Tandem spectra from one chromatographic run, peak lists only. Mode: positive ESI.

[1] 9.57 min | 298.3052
298.3044 100
123.1173 14
116.1044 11
102.0912 10
115.9643 8
233.8991 7
257.2392 7
280.2936 7
137.1202 6
145.1411 6

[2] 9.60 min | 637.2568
581.1996 100
582.2018 40
525.1405 40
393.0562 33
336.9991 32
637.2567 29
469.0809 11
526.1408 10
583.2062 10
239.0300 8

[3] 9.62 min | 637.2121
581.1578 100
525.1024 39
393.0284 37
336.9743 37
637.2107 31
582.1600 29
526.1049 11
147.0954 9
469.0476 9
394.0301 7

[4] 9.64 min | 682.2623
582.1596 100
638.2127 77
581.1553 41
583.1618 34
637.2075 33
526.1066 27
393.0278 26
639.2175 26
525.1006 17
336.9753 15

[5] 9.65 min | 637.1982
581.1435 100
393.0186 48
525.0892 48
336.9661 41
582.1448 35
637.1954 31
526.0919 11
469.0362 9
147.0918 8
394.0205 7

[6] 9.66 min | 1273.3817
637.1955 100
638.1974 33
581.1414 32
582.1442 9
639.2000 6

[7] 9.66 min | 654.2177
581.1418 100
637.1937 71
582.1430 40
525.0883 30
638.1967 27
393.0170 24
336.9646 15
526.0907 9
583.1472 8
147.0910 6

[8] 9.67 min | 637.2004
581.1452 100
525.0910 55
393.0199 49
336.9672 46
582.1467 37
637.1971 35
526.0933 12
147.0922 10
469.0374 10
394.0219 8

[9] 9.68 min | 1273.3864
637.1976 100
581.1439 36
638.2000 34
582.1465 10
639.2019 6

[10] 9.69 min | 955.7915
637.1966 100
581.1434 64
638.1990 33
582.1457 20
525.0887 11
393.0172 8
639.2021 8
583.1478 5

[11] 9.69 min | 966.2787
637.1953 100
659.1735 82
581.1426 55
638.1986 40
660.1767 30
582.1462 20
525.0893 11
661.1769 10
639.2017 7
583.1494 5

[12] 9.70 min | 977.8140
659.2035 100
660.2057 37
637.2230 15
661.2098 9
638.2244 8
581.1691 6

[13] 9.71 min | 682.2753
582.1705 100
638.2261 59
581.1705 48
637.2214 36
583.1702 36
393.0348 26
526.1160 25
639.2290 23
336.9826 16
337.9850 14

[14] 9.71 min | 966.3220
659.2009 100
637.2205 69
581.1621 36
660.2109 32
582.1768 29
661.2142 20
639.2108 20
638.2244 16
637.3178 14
135.1041 14

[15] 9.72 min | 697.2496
659.2033 100
660.2032 20
581.1693 18
637.2230 11
525.1115 7
582.1725 6
393.0347 4

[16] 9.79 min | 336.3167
184.0674 100
124.9965 35
236.2292 32
264.2619 23
95.0834 15
265.2657 14
237.2304 9
185.0724 8
228.2253 8
275.2620 7

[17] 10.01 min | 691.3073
691.3125 100
184.0706 9
635.2368 7
365.1403 6
511.4841 6
232.1751 5
689.5236 5
123.0531 5
330.2401 5
183.0989 5

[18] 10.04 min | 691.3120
691.3088 100
184.0728 24
689.3355 17
461.0762 14
284.8128 14
397.2162 13
220.0912 11
316.1790 11
622.0237 11
379.2326 11

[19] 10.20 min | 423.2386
173.0053 100
185.0079 84
174.9867 82
158.9904 70
189.0012 67
170.9932 60
184.9805 50
198.9942 46
341.1902 43
359.2006 40

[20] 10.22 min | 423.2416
173.0064 100
158.9924 99
174.9861 89
189.0016 84
170.9943 70
181.0480 70
184.9805 68
185.0078 66
176.9818 62
341.1940 48

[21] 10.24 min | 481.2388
481.2384 100
425.1780 12
170.9949 10
357.2070 9
258.1597 9
163.0194 8
104.0066 8
124.0410 8
425.1011 8
170.9403 7

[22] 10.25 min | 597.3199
597.3182 100
313.1204 13
138.1019 13
210.1180 12
232.0836 11
422.9767 11
155.0042 10
203.0926 10
158.1230 10
133.0634 10

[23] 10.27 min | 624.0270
622.0237 100
539.9993 14
477.9849 6
558.0114 5

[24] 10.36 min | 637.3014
353.1656 100
165.0206 62
581.2391 54
637.3039 44
147.1089 19
526.1864 16
525.1865 16
582.2366 11
339.1697 11
165.0428 11

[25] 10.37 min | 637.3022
637.3025 100
353.1676 94
165.0220 74
581.2440 57
297.1099 46
241.0494 43
582.2474 32
354.1721 30
133.0915 22
525.1826 22

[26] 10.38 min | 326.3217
326.3222 100
256.2464 53
220.8551 19
257.2494 12
245.8603 11
230.8500 9
179.1719 9
142.1145 8
192.8582 8
150.1341 8

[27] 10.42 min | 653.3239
653.3242 100
597.2571 17
447.1599 13
283.1383 11
541.1933 11
337.1900 10
448.1613 9
281.1260 8
367.1938 8
380.7872 8

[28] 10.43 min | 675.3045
675.3066 100
184.0697 70
301.1346 10
339.1872 9
337.1708 8
619.2529 8
327.1457 8
404.8275 7
109.1007 7
386.0182 7

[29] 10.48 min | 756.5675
756.5673 100
184.0725 5
204.0884 2
137.1382 2
251.1414 2
277.2216 2
622.0291 2
266.2202 2
274.0314 2
335.2775 2

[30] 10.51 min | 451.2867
451.2855 100
359.2431 13
365.0200 13
394.2165 13
243.2257 11
125.0629 11
345.2581 11
405.7169 11
293.1425 11
375.0147 10

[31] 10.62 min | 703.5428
184.0655 100
659.2576 24
660.2593 16
185.0707 13
250.2385 10
264.2556 7
661.2677 5
186.0694 5
703.5497 5
492.4647 4

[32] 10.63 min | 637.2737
637.2731 100
449.1262 29
450.1291 10
581.2120 9
582.2139 6
147.1091 4
525.1468 3
184.0646 3
271.1937 3
393.0679 3

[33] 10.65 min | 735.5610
184.0640 100
185.0692 30
554.4869 21
572.4956 11
300.2786 8
101.0644 8
573.4946 8
264.2545 7
124.9950 7
318.2828 7

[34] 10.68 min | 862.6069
264.2633 100
520.4971 36
265.2664 25
282.2721 24
521.4973 22
844.5942 14
252.2625 10
184.0714 8
502.4858 7
504.4912 6

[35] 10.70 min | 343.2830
184.0723 100
264.2665 58
125.0004 25
265.2700 18
256.2625 13
185.0732 8
98.9850 7
46.0195 5
104.1091 4

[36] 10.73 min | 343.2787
184.0694 100
264.2625 56
124.9973 28
265.2655 16
256.2580 14
185.0725 11
98.9834 8
166.0588 7
96.0799 5
121.1020 4

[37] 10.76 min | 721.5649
542.4756 100
184.0687 87
666.4651 75
146.9777 14
185.0713 7
667.4673 6
282.2705 6
721.5696 6
502.4825 5
538.5024 5

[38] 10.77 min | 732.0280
184.0717 100
521.2549 24
502.4902 11
523.2574 11
520.5032 9
185.0746 6
522.2635 6
503.4939 6
521.5038 5
471.7778 5

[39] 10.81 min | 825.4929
305.9836 100
184.0770 20
306.9860 16
825.4939 14
303.9884 8
104.1076 7
648.4792 7
649.4872 6
206.0572 5
541.4835 5

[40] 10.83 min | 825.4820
305.9804 100
184.0738 35
825.4810 27
306.9798 20
206.0569 10
104.1059 8
246.9042 7
303.9844 6
707.5414 6
180.9917 5

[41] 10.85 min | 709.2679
184.0702 100
185.0739 36
186.0753 19
709.2646 14
124.9984 10

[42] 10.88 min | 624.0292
622.0231 100
540.0005 14
558.0096 6
477.9841 5
475.9884 5

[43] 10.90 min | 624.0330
622.0286 100
540.0039 14
477.9870 7
393.9689 5
558.0161 4

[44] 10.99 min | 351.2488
184.0732 100
264.2678 74
125.0004 25
265.2701 21
185.0760 11
266.2713 6
98.9822 5
96.0848 4

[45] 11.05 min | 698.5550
184.0732 100
264.2670 23
124.9982 10
311.2562 10
659.2892 8
270.0217 8
252.0210 8
165.9358 8
475.1651 7
196.0674 7

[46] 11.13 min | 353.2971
184.0726 100
124.9998 15
264.2666 10
185.0772 7

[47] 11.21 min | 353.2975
184.0732 100
124.9997 19
264.2667 19
185.0742 8
98.9863 6

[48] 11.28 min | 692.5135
184.0714 100
185.0737 17
692.5074 11

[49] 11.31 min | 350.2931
184.0737 100
264.2689 23
124.9994 13
185.0724 7
265.2711 6
158.9672 5
229.1932 5
166.0658 5
185.0900 4
292.1704 4

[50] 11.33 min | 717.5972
184.0755 100
573.4932 12
538.5239 11
185.0787 8
574.4963 6
539.5267 6
125.0017 4
284.2969 4

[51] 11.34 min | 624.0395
622.0358 100
540.0110 14
477.9940 6
558.0197 5
393.9739 5
475.9989 5

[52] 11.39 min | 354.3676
184.0703 100
354.3678 77
284.2903 46
264.2626 34
185.0723 16
285.2916 16
125.0005 8
186.0760 6
265.2701 6
135.1194 6

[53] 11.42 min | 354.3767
184.0748 100
354.3759 57
264.2698 45
125.0027 31
284.2957 23
265.2761 11
201.1317 8
98.9846 8
172.1708 8
185.0758 8

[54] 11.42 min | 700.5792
184.0755 100
264.2711 57
265.2750 13
520.5126 10
282.2816 8
252.2715 6
682.5629 5

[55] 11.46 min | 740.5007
599.4863 100
600.4892 49
263.2279 14
601.4954 11
337.2653 9
306.2718 7
184.0689 6
245.2180 5
95.0819 5
123.1140 5

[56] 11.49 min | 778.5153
184.0689 100
146.9786 28
778.5138 27
595.4542 21
719.4440 19
573.4769 11
596.4594 11
124.9965 10
185.0716 7
574.4716 5

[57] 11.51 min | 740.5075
599.4907 100
600.4941 46
263.2309 16
601.4968 14
306.2721 10
337.2653 8
123.1137 7
184.0697 7
109.0998 7
135.1125 5

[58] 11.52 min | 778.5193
184.0694 100
146.9791 38
778.5162 26
719.4445 22
595.4571 21
573.4775 14
720.4469 11
596.4605 10
574.4794 10
185.0714 9

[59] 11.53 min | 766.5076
184.0699 100
467.3604 80
623.4893 62
624.4888 60
483.3589 51
468.3634 38
339.2809 34
282.2735 31
185.0740 29
423.3464 27

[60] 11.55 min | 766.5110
184.0717 100
467.3650 76
623.4972 65
483.3606 37
339.2841 32
624.4938 31
468.3632 25
367.2762 23
146.9802 19
155.1018 18

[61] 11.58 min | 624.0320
622.0259 100
540.0032 14
477.9870 6
558.0131 5
393.9688 5

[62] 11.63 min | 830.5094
184.0636 100
146.9749 38
645.4462 24
500.2815 21
489.3305 20
304.0746 19
770.4288 16
185.0648 13
329.0937 13
505.3195 11

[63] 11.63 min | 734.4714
184.0631 100
385.2503 78
386.2556 35
350.2238 25
597.4532 16
117.0646 15
265.2403 14
699.5984 12
121.0981 10
643.6146 10

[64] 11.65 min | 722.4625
184.0609 100
359.2332 91
364.2345 44
360.2373 29
279.2498 22
129.0476 13
185.0634 10
131.0764 10
581.4556 9
145.0913 9

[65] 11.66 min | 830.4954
184.0608 100
645.4346 28
146.9733 25
304.0700 17
646.4422 17
388.1579 15
363.0807 12
416.1997 11
489.3262 11
613.3118 11

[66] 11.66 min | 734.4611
184.0600 100
385.2475 60
549.4500 36
550.4536 30
386.2457 29
185.0642 26
597.4525 20
350.2209 19
265.2340 18
95.0801 17

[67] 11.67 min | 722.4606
359.2328 100
184.0598 67
360.2371 26
364.2352 25
279.2467 18
266.2640 13
131.0758 12
581.4528 10
135.1075 10
201.1480 10

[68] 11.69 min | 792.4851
184.0602 100
493.3505 21
171.0541 19
494.3572 19
495.3687 17
506.3951 17
496.3716 16
146.9705 15
535.3964 13
395.2914 13

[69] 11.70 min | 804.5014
184.0617 100
146.9729 43
621.4453 38
804.5022 35
745.4302 27
622.4474 14
599.4648 11
746.4332 10
600.4678 5

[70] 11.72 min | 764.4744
623.4628 100
624.4679 54
184.0615 33
146.9726 17
625.4739 16
313.2531 13
583.4289 9
354.2540 8
707.4178 8
282.2589 7

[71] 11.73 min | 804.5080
184.0633 100
146.9742 88
621.4518 79
804.5079 67
745.4363 56
622.4532 32
746.4395 28
599.4715 28
600.4725 12
623.4562 8

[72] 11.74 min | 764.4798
623.4683 100
624.4716 51
184.0631 16
625.4778 16
583.4354 13
146.9746 12
707.4214 9
354.2586 8
313.2564 8
131.0773 7

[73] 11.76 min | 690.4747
549.4610 100
550.4649 39
237.2103 11
551.4675 11
280.2520 8
239.2261 7
184.0651 6
109.0969 5
219.2012 5
121.0970 4

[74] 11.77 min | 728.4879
184.0646 100
146.9753 34
728.4855 24
523.4482 16
669.4166 14
545.4313 13
546.4300 11
670.4167 8
588.4831 7
185.0669 6

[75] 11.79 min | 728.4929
184.0667 100
146.9764 24
728.4910 18
669.4182 14
523.4507 12
545.4318 11
546.4372 6
185.0698 5
587.4832 5
124.9951 5

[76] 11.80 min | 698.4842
335.2450 100
184.0680 34
337.2626 34
336.2480 20
364.2474 20
264.2595 19
559.4890 19
557.4609 16
279.2566 15
313.2683 14

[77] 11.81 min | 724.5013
337.2621 100
146.9768 74
545.4349 56
184.0678 53
359.2436 48
523.4512 47
669.4221 37
583.4891 22
338.2662 20
388.2430 19

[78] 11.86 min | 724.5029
337.2632 100
338.2651 32
146.9774 28
545.4337 25
184.0657 24
388.2464 18
306.2683 17
523.4536 17
359.2412 16
135.1124 13

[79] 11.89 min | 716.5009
184.0678 100
575.4845 85
576.4883 34
577.4901 13
264.2598 12
185.0715 9
137.1301 7
239.2312 7
263.2294 6
121.0982 5

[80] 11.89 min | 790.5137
649.4976 100
650.5001 56
184.0675 29
131.0815 13
495.3905 13
339.2778 12
265.2443 10
119.0843 10
385.2619 10
159.1100 8

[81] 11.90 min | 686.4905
337.2625 100
338.2647 34
265.2452 28
549.4705 26
350.2318 21
339.2674 15
263.2263 14
351.2392 12
137.1332 11
165.1555 11

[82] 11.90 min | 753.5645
184.0680 100
694.4934 14
146.9770 12
570.5040 12
695.4960 9
571.5057 8
753.5646 6
229.1348 4

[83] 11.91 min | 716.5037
575.4875 100
576.4915 56
184.0688 22
577.4918 11
239.2302 6
263.2288 5
337.2650 5
109.0991 4
306.2717 4

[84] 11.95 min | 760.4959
575.4912 100
184.0691 74
576.4941 54
239.2309 15
621.4750 14
577.4977 13
313.2681 11
185.0745 11
184.0961 10
124.9976 9

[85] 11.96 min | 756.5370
184.0703 100
575.4896 25
146.9786 24
571.4559 17
754.5204 14
570.5084 10
185.0723 9
549.4775 8
695.4509 8
696.4531 8

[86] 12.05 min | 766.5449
184.0749 100
625.5218 41
339.2903 18
626.5254 14
727.4749 6
279.2716 6
164.0081 5
185.0778 5
135.1178 4
125.0007 4

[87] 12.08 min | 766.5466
625.5264 100
184.0756 68
339.2927 49
626.5292 49
203.1815 13
627.5300 12
340.2954 11
135.1205 7
330.2809 6
265.2542 6

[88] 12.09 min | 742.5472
601.5258 100
602.5283 41
184.0756 24
603.5316 11
265.2557 6
263.2389 6
306.2835 5
135.1188 4
109.1024 4

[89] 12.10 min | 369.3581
147.1194 100
161.1352 81
135.1188 35
175.1516 32
369.3571 32
133.1041 30
149.1345 26
119.0873 23
109.1035 23
105.0721 20

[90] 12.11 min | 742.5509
601.5290 100
602.5324 43
184.0765 12
603.5346 11
265.2564 7
263.2417 5
306.2839 5

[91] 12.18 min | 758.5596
184.0728 100
758.5577 12
185.0738 11

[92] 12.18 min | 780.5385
184.0706 100
146.9798 55
780.5384 41
597.4754 36
721.4644 31
575.4930 17
598.4771 14
722.4686 12
576.4955 7

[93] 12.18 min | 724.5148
361.2675 100
184.0701 38
362.2703 25
364.2546 23
279.2623 20
203.1764 15
266.2794 11
583.4980 11
121.0993 9
119.0832 8

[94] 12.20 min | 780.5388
146.9799 100
184.0705 73
780.5379 69
597.4747 66
721.4652 48
575.4930 29
598.4772 26
722.4686 23
576.4965 14
599.4814 7

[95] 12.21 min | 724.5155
361.2676 100
364.2550 28
362.2709 24
184.0700 19
279.2630 16
266.2790 14
203.1766 13
583.4968 9
119.0839 7
269.2223 6

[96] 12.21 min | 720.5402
184.0704 100
361.2662 46
364.2538 11
279.2632 10
583.4958 7
266.2794 6
185.0726 6
203.1766 5

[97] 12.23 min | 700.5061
337.2637 100
184.0679 34
338.2676 31
364.2503 21
266.2758 14
279.2589 12
311.2470 11
563.4892 8
135.1140 7
560.4892 7

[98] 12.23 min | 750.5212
387.2777 100
388.2807 23
364.2521 21
184.0681 18
279.2593 11
748.4980 9
610.5088 8
389.2836 8
609.5081 8
704.4462 7

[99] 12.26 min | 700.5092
337.2642 100
338.2686 24
364.2509 19
279.2598 8
559.4924 7
263.2289 6
365.2544 5
266.2767 5
184.0683 5
311.2489 5

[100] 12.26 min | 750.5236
387.2788 100
388.2820 31
184.0684 16
279.2587 13
364.2517 13
266.2773 8
609.5105 6
611.5234 6
133.1002 6
365.2536 5

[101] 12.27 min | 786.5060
184.0682 100
502.3115 16
478.3143 13
601.4992 11
783.5405 8
146.9769 7
602.5027 6
185.0733 5
784.5571 5
724.4651 5

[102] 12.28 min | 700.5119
337.2663 100
338.2695 21
364.2524 17
279.2615 10
266.2774 8
263.2311 5
559.4954 5

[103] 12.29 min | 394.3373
394.3364 100
134.0939 18
323.2537 6
322.2433 4
135.0987 1
324.2528 1
133.0650 1
185.0117 1
152.1680 1
319.1882 1

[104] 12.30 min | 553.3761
313.1746 100
553.3751 53
314.1763 23
263.1955 16
315.1754 12
221.9571 5
551.3354 5
316.0025 5
331.1765 4
284.2936 4

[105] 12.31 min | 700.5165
337.2682 100
338.2715 23
364.2543 14
279.2633 10
266.2795 8
559.4972 6
263.2318 4

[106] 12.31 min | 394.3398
394.3401 100
134.0945 17
323.2544 4
322.2490 3
135.0971 2
252.1726 1

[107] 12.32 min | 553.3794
313.1747 100
553.3793 37
314.1767 22
263.1914 12
315.1688 8
538.5078 7
312.1679 6
282.2755 4
264.2699 4

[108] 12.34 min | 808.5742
184.0714 100
146.9807 27
806.5587 20
623.4941 18
747.4836 15
808.5715 12
185.0749 11
624.4951 11
601.5118 7
748.4839 7

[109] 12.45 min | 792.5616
184.0747 100
651.5404 65
652.5438 33
146.9832 23
730.4934 10
623.5038 9
653.5453 9
161.1317 8
342.3140 8
185.0783 8

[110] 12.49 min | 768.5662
184.0766 100
146.9843 16
185.0809 11
768.5627 10
709.4900 9
627.5432 8
766.5825 5
585.4933 5

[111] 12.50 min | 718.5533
184.0768 100
577.5283 49
578.5325 25
579.5339 5
265.2570 5
185.0812 4

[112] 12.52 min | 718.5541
184.0775 100
577.5312 89
578.5335 44
579.5378 9
265.2588 8
239.2424 7
313.2800 5
308.2995 5
185.0814 5
339.2952 4

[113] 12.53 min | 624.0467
622.0436 100
540.0189 17
477.9991 7
558.0291 6
476.0053 5

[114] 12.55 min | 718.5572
577.5333 100
578.5367 38
184.0785 35
579.5389 10
239.2426 6
308.3021 6
265.2588 6
95.0894 5

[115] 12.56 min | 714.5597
577.5331 100
184.0779 24
337.2834 15
239.2429 9
265.2589 8
308.2990 5
95.0884 5
339.2993 4
282.2866 4
109.1049 4

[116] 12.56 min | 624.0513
622.0461 100
540.0200 14
478.0021 7
558.0317 5
393.9794 5

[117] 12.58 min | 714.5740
577.5441 100
184.0820 22
337.2884 16
265.2653 8
308.3077 7
239.2469 7
339.3016 6
109.1072 5
378.2933 5

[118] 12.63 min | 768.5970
627.5694 100
184.0842 55
341.3240 51
628.5717 44
203.1907 14
629.5733 13
330.2982 9
342.3254 9
768.5945 8
146.9899 6

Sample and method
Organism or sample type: Homo sapiens
Instrument: maXis
Study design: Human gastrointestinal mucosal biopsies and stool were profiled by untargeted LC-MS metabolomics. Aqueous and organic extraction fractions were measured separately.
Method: organic extract, maXis
Material: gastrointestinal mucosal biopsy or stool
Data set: Human dataset
Repository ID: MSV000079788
